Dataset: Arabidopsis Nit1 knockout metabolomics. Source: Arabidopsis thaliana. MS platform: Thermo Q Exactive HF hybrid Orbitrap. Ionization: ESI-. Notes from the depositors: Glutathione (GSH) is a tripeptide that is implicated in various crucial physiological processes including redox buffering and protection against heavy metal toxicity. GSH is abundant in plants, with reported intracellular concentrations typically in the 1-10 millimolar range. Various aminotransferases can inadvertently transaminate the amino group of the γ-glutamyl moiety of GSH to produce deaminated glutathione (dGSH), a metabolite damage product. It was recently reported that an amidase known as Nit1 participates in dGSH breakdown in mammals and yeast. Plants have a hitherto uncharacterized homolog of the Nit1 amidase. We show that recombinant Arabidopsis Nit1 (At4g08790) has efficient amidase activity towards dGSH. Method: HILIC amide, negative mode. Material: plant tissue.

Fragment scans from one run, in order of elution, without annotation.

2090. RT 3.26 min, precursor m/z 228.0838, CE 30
61.9870 , 999
215.5341 , 39

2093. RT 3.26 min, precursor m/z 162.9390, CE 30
61.9871 , 999
116.9197 , 73

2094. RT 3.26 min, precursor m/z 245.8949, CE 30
61.9871 , 999
199.9014 , 420
245.8949 , 354

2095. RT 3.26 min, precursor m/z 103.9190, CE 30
85.9280 , 5
103.9191 , 999

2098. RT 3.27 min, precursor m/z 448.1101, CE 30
61.9870 , 999

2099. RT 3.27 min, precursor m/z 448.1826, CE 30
61.9870 , 999

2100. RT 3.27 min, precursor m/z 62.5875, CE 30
61.9869 , 999
62.9839 , 38
62.9910 , 11

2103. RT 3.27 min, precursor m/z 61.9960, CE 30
61.9870 , 999

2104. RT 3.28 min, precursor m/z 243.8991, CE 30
61.9870 , 999
197.9060 , 448
243.8994 , 446

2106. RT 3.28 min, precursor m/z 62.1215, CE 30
61.9870 , 999

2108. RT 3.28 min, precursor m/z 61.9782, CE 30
61.9870 , 999

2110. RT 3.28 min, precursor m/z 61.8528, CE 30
61.9870 , 999

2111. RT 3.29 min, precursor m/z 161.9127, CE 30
61.9871 , 50
115.9196 , 999
161.9128 , 294

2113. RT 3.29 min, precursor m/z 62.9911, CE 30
62.9841 , 999
62.9910 , 310

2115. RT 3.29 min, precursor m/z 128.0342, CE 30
82.0287 , 20
128.0343 , 999

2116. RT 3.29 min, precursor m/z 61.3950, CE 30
61.3923 , 126
61.3964 , 371
61.5796 , 126
61.7235 , 61
61.8530 , 999

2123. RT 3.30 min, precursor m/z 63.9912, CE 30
63.9913 , 999

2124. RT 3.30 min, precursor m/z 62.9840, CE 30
62.9841 , 999
62.9911 , 314

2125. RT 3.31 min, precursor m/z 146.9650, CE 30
61.9870 , 999

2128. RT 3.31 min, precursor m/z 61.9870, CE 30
61.9870 , 999

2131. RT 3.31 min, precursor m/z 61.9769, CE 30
61.9870 , 999

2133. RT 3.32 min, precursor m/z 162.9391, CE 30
61.9870 , 999
116.9197 , 64

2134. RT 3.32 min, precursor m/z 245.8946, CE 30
61.9871 , 999
199.9013 , 430
245.8949 , 463

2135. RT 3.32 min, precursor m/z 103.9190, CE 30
87.9242 , 6
103.9191 , 999

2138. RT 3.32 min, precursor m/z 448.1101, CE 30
61.9870 , 999

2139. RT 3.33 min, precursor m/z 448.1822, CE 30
61.9870 , 999

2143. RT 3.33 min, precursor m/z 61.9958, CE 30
61.9870 , 999

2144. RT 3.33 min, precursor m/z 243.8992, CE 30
61.9870 , 999
197.9060 , 442
243.8994 , 433

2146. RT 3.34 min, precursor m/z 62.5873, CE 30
61.9869 , 999
62.9839 , 35
62.9910 , 11

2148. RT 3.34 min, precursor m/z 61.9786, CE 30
61.9870 , 999

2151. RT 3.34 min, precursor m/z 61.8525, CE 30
61.9870 , 999

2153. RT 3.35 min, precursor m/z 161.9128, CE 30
61.9871 , 44
115.9196 , 999
161.9129 , 326

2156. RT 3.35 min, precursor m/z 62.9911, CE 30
62.9841 , 999
62.9909 , 300

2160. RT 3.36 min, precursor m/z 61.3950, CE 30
61.3958 , 999
61.7235 , 119
61.8531 , 435

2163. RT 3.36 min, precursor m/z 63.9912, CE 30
63.9913 , 999

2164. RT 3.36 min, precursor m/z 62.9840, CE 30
62.9841 , 999
62.9909 , 305

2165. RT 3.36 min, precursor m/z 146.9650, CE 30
61.9870 , 999

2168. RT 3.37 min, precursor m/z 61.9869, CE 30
61.9870 , 999

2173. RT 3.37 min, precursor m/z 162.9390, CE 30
61.9870 , 999
116.9198 , 86

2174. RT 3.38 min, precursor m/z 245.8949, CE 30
61.9870 , 999
199.9013 , 390
245.8949 , 377

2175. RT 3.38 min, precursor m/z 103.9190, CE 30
103.9191 , 999

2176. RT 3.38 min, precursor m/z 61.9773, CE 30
61.9870 , 999

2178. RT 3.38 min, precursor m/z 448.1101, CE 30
61.9870 , 999

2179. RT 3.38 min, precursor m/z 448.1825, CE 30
61.9870 , 999

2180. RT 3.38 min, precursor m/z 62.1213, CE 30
61.9870 , 999

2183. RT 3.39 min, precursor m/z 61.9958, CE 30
61.9870 , 999

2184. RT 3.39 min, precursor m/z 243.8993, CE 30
61.9870 , 999
197.9060 , 434
243.8994 , 508

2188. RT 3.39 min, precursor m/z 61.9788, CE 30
61.9870 , 999

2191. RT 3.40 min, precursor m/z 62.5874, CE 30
61.9869 , 999
62.9839 , 27
62.9910 , 8

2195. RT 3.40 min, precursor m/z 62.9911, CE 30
62.9841 , 999
62.9909 , 296

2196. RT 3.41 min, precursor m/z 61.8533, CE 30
61.9870 , 999

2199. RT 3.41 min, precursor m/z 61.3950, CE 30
61.3932 , 616
61.3972 , 538
61.5796 , 316
61.8507 , 701
61.8548 , 999

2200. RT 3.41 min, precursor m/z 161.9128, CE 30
61.9871 , 48
115.9196 , 999
161.9128 , 293

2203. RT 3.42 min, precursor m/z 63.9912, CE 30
63.9913 , 999

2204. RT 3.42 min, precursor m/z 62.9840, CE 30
62.9841 , 999
62.9910 , 302

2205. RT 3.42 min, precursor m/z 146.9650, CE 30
61.9871 , 999

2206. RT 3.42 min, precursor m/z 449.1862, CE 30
61.9870 , 999

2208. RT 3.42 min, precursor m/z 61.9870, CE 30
61.9870 , 999

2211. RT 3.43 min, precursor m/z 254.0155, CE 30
61.9870 , 999
161.9132 , 67

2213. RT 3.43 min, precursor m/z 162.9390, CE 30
61.9870 , 999
116.9198 , 65

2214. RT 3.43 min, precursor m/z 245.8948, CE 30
61.9871 , 999
199.9013 , 423
245.8949 , 422

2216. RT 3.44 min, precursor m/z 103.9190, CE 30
103.9191 , 999
103.9397 , 7

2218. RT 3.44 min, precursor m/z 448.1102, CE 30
61.9870 , 999
